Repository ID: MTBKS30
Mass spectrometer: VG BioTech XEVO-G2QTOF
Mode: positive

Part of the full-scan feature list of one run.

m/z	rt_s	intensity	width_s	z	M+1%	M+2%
289.145	757	5.7e2	1	-	-	-
557.098	757	3.9e2	1	-	-	-
240.162	758	3.8e2	1	-	-	-
112.086	758	4.5e2	2	-	-	-
289.137	758	4.2e2	1	-	-	-
236.963	758	5.1e2	3	-	-	-
245.116	758	1.1e3	8	-	-	-
112.088	759	5.4e2	3	-	-	-
349.177	759	4.4e2	2	1	24	-
254.157	760	4.5e2	1	-	-	-
289.138	760	4.2e2	1	-	-	-
236.959	760	4.7e2	1	-	-	-
182.192	760	4.1e2	1	-	-	-
234.965	761	5.5e2	6	-	-	-
367.188	761	4.0e2	1	-	-	-
171.149	762	4.5e2	2	-	-	-
141.957	762	4.2e2	2	-	-	-
111.092	762	4.4e2	4	-	-	-
158.117	762	4.1e2	1	-	-	-
128.107	763	7.9e2	3	-	-	-
112.086	763	4.0e2	2	-	-	-
236.960	763	4.6e2	1	-	-	-
335.199	763	4.2e2	4	-	-	-
112.087	764	4.9e2	1	-	-	-
367.189	764	3.8e2	4	-	-	-
289.143	764	7.7e2	8	-	-	-
289.139	765	5.7e2	1	-	-	-
236.964	765	5.5e2	2	-	-	-
234.962	765	4.1e2	1	-	-	-
124.087	765	6.6e2	4	-	-	-
335.197	766	4.2e2	1	-	-	-
633.145	766	4.8e2	1	-	-	-
284.912	766	9.4e2	1	-	-	-
441.119	766	7.0e2	1	-	-	-
152.037	766	6.5e2	1	-	-	-
392.040	766	6.3e2	1	1	30	-
341.902	766	4.2e2	1	-	-	-
179.994	766	3.9e2	2	-	-	-
251.185	766	3.8e2	1	-	-	-
953.569	766	8.3e2	1	-	-	-
